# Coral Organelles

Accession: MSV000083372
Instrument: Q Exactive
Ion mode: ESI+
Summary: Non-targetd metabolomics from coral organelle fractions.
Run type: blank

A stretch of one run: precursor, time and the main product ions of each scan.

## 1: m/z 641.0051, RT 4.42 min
# Product m/z;Relative intensity
329.174;8
347.012;6
354.115;6
371.980;6
455.984;16
457.007;7
460.855;9
540.016;9
562.009;10
562.048;7
582.015;8
597.971;6
602.020;100
603.029;19
604.020;11
617.964;6
622.031;15

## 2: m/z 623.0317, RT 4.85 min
# Product m/z;Relative intensity
269.935;5
287.947;4
289.945;7
290.928;5
291.938;4
331.953;13
351.959;8
353.955;4
393.969;23
395.967;5
413.978;16
415.971;14
455.986;20
457.982;6
475.993;24
477.989;37
478.987;6
540.005;100
541.009;12
558.017;33
559.021;4
623.033;87

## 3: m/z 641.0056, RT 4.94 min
# Product m/z;Relative intensity
151.010;7
194.886;6
225.012;6
267.969;10
368.925;7
373.019;10
437.042;7
443.061;7
459.035;8
498.998;7
517.986;7
539.968;8
540.006;9
582.015;9
602.021;100
603.023;25
623.106;7

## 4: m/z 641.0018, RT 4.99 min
# Product m/z;Relative intensity
118.956;6
140.070;8
186.992;7
295.023;7
331.961;9
352.031;7
374.202;7
441.011;6
455.987;6
514.700;6
540.016;12
582.014;9
596.969;7
602.020;100
603.007;11
637.969;6

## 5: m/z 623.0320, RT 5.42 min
# Product m/z;Relative intensity
269.937;5
287.946;5
289.944;8
290.930;5
291.938;6
329.961;5
331.953;13
333.950;5
351.961;9
353.954;5
393.969;27
413.977;18
415.973;12
455.988;21
457.983;7
475.993;24
477.989;41
478.988;5
540.006;100
541.007;11
558.016;36
623.032;83

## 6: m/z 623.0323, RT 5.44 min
# Product m/z;Relative intensity
287.947;4
289.943;7
290.928;4
291.939;5
311.948;4
331.954;14
333.950;5
351.960;8
373.963;5
393.970;26
395.966;4
413.976;14
415.975;12
455.989;18
457.983;7
475.994;25
477.990;37
478.988;4
540.006;100
541.006;10
558.016;33
623.032;82

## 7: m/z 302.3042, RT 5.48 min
# Product m/z;Relative intensity
102.095;10
110.061;4
132.928;6
180.995;4
217.034;4
243.009;5
255.919;5
261.037;5
261.099;5
284.287;18
302.308;100

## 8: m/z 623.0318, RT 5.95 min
# Product m/z;Relative intensity
269.935;5
274.933;4
287.948;6
289.944;8
291.938;4
329.958;5
331.953;15
351.959;9
353.956;5
373.964;4
393.970;23
395.966;6
413.976;17
415.971;15
455.989;20
457.984;5
475.994;23
477.991;42
540.007;100
541.007;9
558.017;34
623.033;88

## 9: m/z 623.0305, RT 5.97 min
# Product m/z;Relative intensity
125.993;5
269.936;5
287.946;7
289.943;8
290.927;5
331.953;13
351.960;9
352.942;5
373.962;4
393.970;24
413.974;16
415.970;16
455.987;19
457.982;8
475.992;22
477.989;43
478.986;4
540.005;100
541.006;13
558.017;36
559.019;5
623.031;92

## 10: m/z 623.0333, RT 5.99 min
# Product m/z;Relative intensity
287.947;5
289.944;7
290.928;4
291.940;6
329.957;5
331.954;12
351.957;9
352.945;5
353.956;5
373.961;5
393.969;23
413.976;15
415.972;14
455.985;21
457.980;8
475.992;25
477.990;41
478.987;6
540.006;100
541.008;11
558.016;29
623.031;86

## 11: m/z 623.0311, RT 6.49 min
# Product m/z;Relative intensity
287.946;6
289.943;6
290.925;4
291.937;5
329.960;5
331.952;12
351.960;10
353.957;6
393.970;26
395.963;5
413.978;15
415.974;15
455.988;22
457.985;7
475.992;26
477.988;39
478.987;5
540.005;100
541.006;15
558.016;38
559.022;4
623.031;81

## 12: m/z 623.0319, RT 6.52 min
# Product m/z;Relative intensity
269.937;7
289.942;6
291.939;6
329.957;6
331.953;14
333.946;6
351.960;10
353.956;5
373.962;5
393.970;26
413.975;15
415.973;15
455.986;22
457.984;6
475.992;25
477.988;45
478.990;5
540.006;100
541.009;12
558.017;37
559.019;5
623.032;87

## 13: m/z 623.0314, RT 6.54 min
# Product m/z;Relative intensity
269.936;4
289.944;8
291.941;4
329.959;4
331.955;12
333.950;5
351.961;9
353.956;6
371.969;4
373.966;5
393.970;21
413.976;18
415.972;14
455.987;23
457.984;8
475.993;26
477.989;37
540.006;100
541.008;13
558.016;33
559.014;5
623.031;81

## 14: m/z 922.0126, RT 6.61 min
# Product m/z;Relative intensity
115.090;4
167.083;3
171.154;3
247.005;5
301.144;6
329.943;4
333.141;4
446.813;4
453.248;4
677.974;6
789.982;4
922.014;100

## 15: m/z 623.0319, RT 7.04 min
# Product m/z;Relative intensity
269.938;5
287.947;4
289.942;9
291.938;4
329.957;5
331.953;10
351.961;10
353.952;6
373.966;4
393.970;24
395.965;5
413.974;13
415.972;12
455.986;21
457.984;7
475.994;24
477.989;36
540.006;100
541.011;10
558.016;28
559.023;5
623.032;84

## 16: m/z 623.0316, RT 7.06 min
# Product m/z;Relative intensity
287.946;7
289.943;11
290.930;6
291.937;4
331.954;12
333.947;6
351.960;9
352.944;4
353.952;5
373.964;4
393.970;27
413.978;20
415.973;16
455.989;19
457.983;9
475.993;26
477.989;39
478.987;5
540.006;100
541.005;12
558.017;31
623.032;90

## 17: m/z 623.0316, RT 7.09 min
# Product m/z;Relative intensity
125.992;5
269.938;5
287.948;6
289.944;9
331.952;13
333.947;6
349.965;5
351.958;9
353.957;6
393.970;27
413.976;16
415.971;17
455.986;22
457.983;7
475.995;26
477.988;40
478.992;5
540.006;100
541.010;12
558.016;39
559.020;6
623.032;82

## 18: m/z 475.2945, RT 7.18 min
# Product m/z;Relative intensity
113.060;4
195.138;4
198.866;6
251.015;7
251.046;100
252.049;9
307.110;64
308.072;3
308.111;11
325.115;3
356.063;3
363.129;4
363.176;36
364.196;6
381.172;3
419.229;3

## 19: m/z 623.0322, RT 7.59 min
# Product m/z;Relative intensity
125.990;4
269.937;5
289.946;7
290.926;6
331.953;13
333.950;5
351.960;12
352.949;4
353.955;6
373.965;5
393.971;24
411.982;6
413.977;16
415.972;14
455.987;21
457.980;7
475.992;24
477.988;40
540.006;100
541.008;12
558.017;33
623.032;83

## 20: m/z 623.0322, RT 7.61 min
# Product m/z;Relative intensity
204.975;5
269.938;4
287.948;5
289.941;7
290.928;5
331.954;12
351.959;12
353.954;5
373.965;6
393.971;23
413.975;15
415.972;13
455.986;25
457.986;7
475.992;24
477.989;42
478.989;5
540.006;100
541.009;11
558.016;32
559.020;5
623.032;78

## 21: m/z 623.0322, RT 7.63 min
# Product m/z;Relative intensity
125.992;5
269.937;4
287.945;4
289.943;6
291.941;4
331.954;12
351.957;9
353.955;4
393.968;24
395.967;4
413.975;16
415.971;10
455.985;18
457.982;6
475.996;21
477.987;35
478.989;4
540.006;100
541.007;11
558.015;30
559.023;5
623.032;73

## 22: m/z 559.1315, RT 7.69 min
# Product m/z;Relative intensity
167.052;3
209.026;3
223.069;7
224.066;3
225.042;6
226.001;3
227.048;4
228.042;3
247.136;4
251.087;3
260.119;3
265.011;3
285.011;5
287.002;7
301.073;7
301.205;3
303.016;3
357.066;5
373.123;3
488.742;4
559.133;100

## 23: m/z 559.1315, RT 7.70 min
# Product m/z;Relative intensity
133.980;3
149.044;5
184.890;7
194.989;3
224.063;4
225.045;8
225.060;8
226.039;3
228.042;4
286.004;3
287.006;4
287.825;3
299.062;3
300.082;3
301.055;3
302.068;3
355.059;3
357.071;6
359.066;3
559.131;100

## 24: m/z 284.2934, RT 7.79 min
# Product m/z;Relative intensity
102.094;13
111.079;5
116.106;8
120.090;5
121.101;6
127.039;9
136.122;6
153.137;6
155.056;5
157.095;5
162.090;6
170.158;5
172.158;5
179.093;5
220.874;5
233.894;6
236.877;6
258.883;5
284.293;100

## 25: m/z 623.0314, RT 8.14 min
# Product m/z;Relative intensity
204.974;5
269.936;5
289.942;8
290.927;5
309.945;5
331.951;13
333.949;5
351.962;8
353.955;5
393.971;23
395.968;5
413.973;15
415.969;14
455.987;27
457.981;7
475.992;26
477.989;36
478.992;6
540.005;100
541.007;10
558.017;34
623.032;80

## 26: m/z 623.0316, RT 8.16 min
# Product m/z;Relative intensity
247.932;4
269.934;6
289.943;10
290.926;6
291.940;8
311.949;6
329.957;4
331.954;15
351.959;12
353.952;4
373.960;6
393.971;26
413.976;14
415.972;15
455.987;19
457.980;8
475.994;21
477.989;42
540.005;100
541.004;10
558.019;33
623.032;81

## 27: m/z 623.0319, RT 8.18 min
# Product m/z;Relative intensity
125.991;5
269.937;5
287.945;6
289.942;8
290.923;6
291.939;6
331.954;13
333.948;7
351.960;9
353.954;6
393.970;26
395.966;6
413.975;17
415.974;17
455.988;20
457.983;7
475.993;25
477.988;38
540.007;100
541.006;10
558.017;32
623.030;89

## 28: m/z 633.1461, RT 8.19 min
# Product m/z;Relative intensity
120.959;2
152.029;3
167.057;4
170.059;2
224.055;3
225.062;7
285.003;4
287.007;4
292.073;3
300.059;9
301.074;4
305.018;4
341.010;3
343.954;3
355.076;8
356.071;6
357.064;10
359.058;2
360.024;4
361.027;4
631.604;2
633.151;100

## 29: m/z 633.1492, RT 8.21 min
# Product m/z;Relative intensity
223.060;14
224.065;5
225.053;7
227.043;4
285.005;5
287.001;4
299.060;8
300.052;4
301.060;3
303.017;3
345.008;3
355.071;8
356.063;3
357.069;12
358.073;4
361.004;3
361.029;5
362.025;3
371.100;3
373.095;3
375.075;3
633.149;100

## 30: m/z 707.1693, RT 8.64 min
# Product m/z;Relative intensity
167.053;4
223.060;5
224.066;3
225.059;4
285.015;3
286.008;3
299.060;7
300.060;3
301.061;5
355.070;7
356.069;7
357.067;8
358.070;3
360.028;3
361.025;6
362.025;2
371.098;2
373.090;2
374.095;2
375.074;2
431.088;3
707.168;100

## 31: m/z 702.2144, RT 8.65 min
# Product m/z;Relative intensity
167.056;17
223.062;71
224.065;13
225.042;27
226.049;11
281.054;10
285.009;50
286.009;9
297.080;11
299.060;94
300.062;32
301.056;10
303.020;9
355.067;100
356.072;28
357.069;12
359.030;54
360.031;13
361.016;8
371.101;11
429.085;12
445.117;9

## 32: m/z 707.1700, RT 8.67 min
# Product m/z;Relative intensity
109.105;7
167.070;9
171.100;5
187.040;8
221.032;5
223.070;10
224.076;10
225.062;5
227.069;5
244.082;5
254.010;5
274.270;6
281.134;5
282.814;5
287.002;7
299.058;6
360.033;9
361.027;10
381.285;5
431.083;9
607.391;8
707.170;100

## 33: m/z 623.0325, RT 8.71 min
# Product m/z;Relative intensity
125.993;5
245.935;5
269.936;6
287.947;6
289.942;9
291.938;5
331.952;13
351.959;9
353.955;5
373.964;5
393.971;25
395.966;7
413.978;16
415.974;16
455.985;19
457.983;5
475.994;25
477.988;44
540.005;100
541.009;13
558.015;37
623.033;87

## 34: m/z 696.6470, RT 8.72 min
# Product m/z;Relative intensity
97.102;4
137.134;3
184.896;3
190.902;16
197.068;4
203.033;4
238.108;3
282.816;4
285.818;3
293.117;4
311.211;4
311.294;100
312.298;21
324.242;4
344.784;4
363.191;3
368.315;7
507.431;3

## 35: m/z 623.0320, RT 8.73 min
# Product m/z;Relative intensity
274.931;6
287.945;6
289.942;7
291.940;6
329.957;5
331.954;13
333.950;5
351.958;10
373.963;5
393.970;26
395.966;5
413.977;16
415.973;15
455.986;21
457.983;6
475.996;25
477.989;39
540.006;100
541.005;10
558.015;31
559.015;5
623.033;88

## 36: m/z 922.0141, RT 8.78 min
# Product m/z;Relative intensity
144.070;4
166.046;5
175.036;7
190.897;13
212.042;4
259.089;4
274.275;4
284.813;4
317.030;4
351.235;5
357.092;4
364.751;4
369.784;4
371.176;4
379.187;4
445.133;4
473.217;4
545.958;4
664.967;5
677.899;4
755.876;4
922.010;100

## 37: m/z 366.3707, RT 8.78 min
# Product m/z;Relative intensity
284.295;100
285.293;22
286.309;6
366.369;30

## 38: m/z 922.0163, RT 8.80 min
# Product m/z;Relative intensity
123.041;4
144.068;4
149.130;4
163.069;4
164.062;5
183.208;4
184.885;9
190.905;14
199.077;5
215.112;4
239.099;4
276.903;4
284.817;4
291.126;8
329.156;4
365.100;4
377.206;5
417.257;4
505.536;4
783.434;4
919.162;4
922.016;100

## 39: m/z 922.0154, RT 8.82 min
# Product m/z;Relative intensity
146.937;4
214.981;6
215.164;5
237.124;4
241.015;6
254.105;4
284.815;12
286.731;4
299.921;5
379.129;4
380.933;6
494.854;4
677.337;5
677.964;5
922.016;100

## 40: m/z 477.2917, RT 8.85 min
# Product m/z;Relative intensity
147.115;12
177.015;5
253.041;100
254.048;18
271.052;5
309.067;5
309.105;41
310.116;6
365.165;20

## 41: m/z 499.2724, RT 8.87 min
# Product m/z;Relative intensity
107.967;6
162.912;13
169.085;5
184.894;6
191.028;7
193.090;5
284.810;6
285.808;5
499.272;100

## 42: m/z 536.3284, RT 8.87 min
# Product m/z;Relative intensity
147.114;6
177.017;3
253.041;96
254.046;11
271.058;7
282.277;15
299.309;5
309.104;100
310.106;14
311.105;4
327.112;3
365.166;85
366.169;15
383.182;7
421.229;12
499.273;8

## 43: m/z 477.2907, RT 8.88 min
# Product m/z;Relative intensity
147.120;15
161.130;3
170.115;4
171.028;3
213.052;4
253.040;100
254.042;18
255.047;5
271.055;9
307.102;3
307.131;4
309.100;41
310.106;5
365.163;19
366.171;4

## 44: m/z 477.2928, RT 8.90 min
# Product m/z;Relative intensity
147.117;17
148.118;5
167.067;5
177.115;6
252.039;5
253.040;100
254.038;6
271.054;5
309.100;33
310.087;5
310.115;11
365.167;23
366.183;6
397.935;6

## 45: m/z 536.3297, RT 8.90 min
# Product m/z;Relative intensity
147.118;7
181.086;7
234.040;4
253.040;100
254.046;10
282.280;43
283.282;9
285.020;5
299.309;11
303.290;5
309.040;7
309.103;74
310.110;25
310.302;5
365.169;79
366.167;17
369.150;5
370.227;4
381.796;5
383.190;4
421.225;15
426.793;6

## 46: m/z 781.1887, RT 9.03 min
# Product m/z;Relative intensity
167.053;5
223.064;8
224.064;4
225.044;6
225.061;6
266.994;3
281.051;2
285.008;5
299.062;12
300.062;7
301.056;12
302.058;4
355.070;15
356.071;12
357.067;13
358.063;5
359.029;9
360.031;5
361.027;5
362.028;3
371.100;3
781.192;100

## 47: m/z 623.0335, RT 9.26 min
# Product m/z;Relative intensity
269.937;5
289.942;10
290.927;5
291.942;5
331.955;14
351.958;9
353.953;7
373.964;6
393.970;34
395.967;8
413.981;18
415.972;14
455.987;22
457.988;10
475.995;25
477.992;42
478.988;5
540.008;100
541.009;9
558.021;33
559.023;6
623.034;95

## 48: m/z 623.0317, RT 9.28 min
# Product m/z;Relative intensity
269.935;7
287.946;6
289.943;6
290.927;5
311.949;5
331.952;13
351.959;11
352.941;6
353.957;6
393.970;25
395.969;6
413.977;24
415.974;13
455.989;22
457.984;6
475.995;29
476.991;5
477.988;43
540.006;100
541.010;10
558.015;37
623.034;77

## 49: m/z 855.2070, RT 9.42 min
# Product m/z;Relative intensity
223.067;13
225.052;8
285.012;6
286.004;6
299.062;17
300.059;16
301.070;7
302.058;5
341.014;6
355.071;25
356.071;19
357.066;20
358.068;9
359.031;17
359.074;6
360.029;9
361.025;11
371.100;8
373.097;8
375.079;5
431.084;7
855.205;100

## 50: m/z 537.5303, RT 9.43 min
# Product m/z;Relative intensity
226.893;7
232.944;6
253.047;13
281.293;17
282.280;100
283.117;6
283.270;8
290.110;5
299.309;9
309.100;20
336.811;12
343.822;5
354.842;7
363.784;12
365.168;12
371.257;7
381.788;13
426.777;7
426.809;11
453.787;8
499.277;6
534.517;6

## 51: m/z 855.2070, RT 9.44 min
# Product m/z;Relative intensity
167.056;7
190.901;10
223.063;19
225.068;8
227.040;12
239.090;7
285.009;12
299.060;30
300.062;13
301.056;8
355.070;42
356.074;21
357.069;16
358.067;7
359.025;20
361.028;9
362.021;11
372.102;9
430.095;14
431.077;7
433.086;6
855.209;100

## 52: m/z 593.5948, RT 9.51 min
# Product m/z;Relative intensity
97.100;3
145.021;4
179.142;3
208.972;3
209.075;4
217.084;4
234.160;3
241.115;4
244.915;4
255.135;3
256.820;3
278.138;3
281.290;4
304.927;3
309.165;3
309.331;13
310.309;100
311.315;27
327.336;28
328.339;9
339.363;5
406.984;3

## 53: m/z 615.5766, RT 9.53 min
# Product m/z;Relative intensity
96.080;3
109.103;4
111.084;7
137.102;4
170.024;3
175.046;3
194.085;3
212.127;3
242.085;4
242.849;4
282.292;4
285.187;3
313.167;3
572.020;3
613.558;4
615.576;100

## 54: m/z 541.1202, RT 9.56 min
# Product m/z;Relative intensity
111.063;2
111.078;2
149.048;3
150.079;2
167.043;2
167.064;3
169.056;2
181.078;3
209.085;3
233.028;2
282.273;4
283.043;3
283.292;6
299.056;11
300.068;4
301.055;7
302.061;2
346.976;2
363.167;3
499.272;2
538.515;2
541.120;100

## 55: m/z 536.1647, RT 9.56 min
# Product m/z;Relative intensity
149.045;12
167.057;45
168.055;8
223.063;10
225.038;14
239.095;13
240.096;5
281.052;19
282.279;16
283.030;6
299.060;100
300.058;25
301.058;14
302.056;5
336.799;5
344.974;21
359.027;12
360.026;6
365.158;5
415.034;10
416.044;6
417.043;5

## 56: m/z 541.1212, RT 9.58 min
# Product m/z;Relative intensity
144.984;2
150.044;3
167.058;2
168.056;2
169.056;4
226.048;3
239.093;5
243.085;2
256.267;2
266.022;3
282.279;5
283.284;4
299.055;5
300.046;3
301.052;5
302.061;6
328.970;3
345.978;3
348.973;3
381.071;2
499.273;2
541.120;100

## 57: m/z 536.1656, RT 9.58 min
# Product m/z;Relative intensity
149.044;9
167.056;45
223.060;8
224.063;4
239.094;20
265.027;4
266.993;5
281.049;18
282.058;5
282.276;29
283.031;5
299.062;100
300.059;21
301.060;17
341.020;5
344.976;23
345.981;4
359.024;9
381.792;7
415.040;9
416.033;10
453.793;7

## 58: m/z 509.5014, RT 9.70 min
# Product m/z;Relative intensity
95.083;6
153.940;6
163.059;6
174.997;6
205.088;5
227.221;9
233.115;8
239.123;5
254.248;100
255.252;13
271.269;11
281.293;18
282.278;56
283.287;18
310.306;10
339.141;8
380.133;5
418.245;5
451.791;9
507.351;8

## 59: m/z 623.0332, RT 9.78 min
# Product m/z;Relative intensity
248.981;4
287.943;6
289.947;6
292.926;4
311.952;6
331.949;16
333.950;5
351.961;13
353.955;8
373.966;6
391.971;5
393.970;21
413.974;15
415.972;18
455.988;26
457.979;5
475.995;28
477.989;44
540.006;100
541.003;15
558.018;37
623.032;83

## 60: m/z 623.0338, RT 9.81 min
# Product m/z;Relative intensity
125.995;8
204.975;7
289.943;11
291.937;9
309.953;6
311.945;6
331.953;16
349.967;6
351.960;14
353.958;6
373.965;6
393.968;21
413.979;17
415.971;22
455.988;28
457.978;6
475.996;25
477.988;34
540.005;100
541.003;18
558.018;33
623.031;81

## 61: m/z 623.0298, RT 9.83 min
# Product m/z;Relative intensity
247.933;6
287.946;8
289.943;7
291.937;7
311.944;6
329.959;8
331.951;14
333.945;7
351.951;10
352.949;6
373.967;6
393.968;34
413.979;13
415.973;20
455.984;20
457.981;6
475.992;20
477.993;39
540.006;100
541.005;11
558.017;32
623.035;76

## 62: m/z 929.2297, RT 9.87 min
# Product m/z;Relative intensity
223.063;13
225.041;7
281.051;5
283.057;8
285.010;15
299.063;25
300.059;10
301.057;8
355.070;42
356.065;36
357.068;39
358.071;12
359.032;17
360.019;9
361.028;15
371.094;14
372.097;6
373.097;17
374.087;7
429.085;13
430.091;7
929.229;100

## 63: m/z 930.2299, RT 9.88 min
# Product m/z;Relative intensity
223.061;14
224.061;11
239.098;8
241.090;9
287.004;7
299.060;28
301.061;11
339.159;7
355.069;30
356.066;31
357.068;25
358.036;10
358.069;11
359.031;16
360.031;22
371.103;18
373.094;12
374.079;8
430.082;9
431.097;12
432.090;9
930.233;100
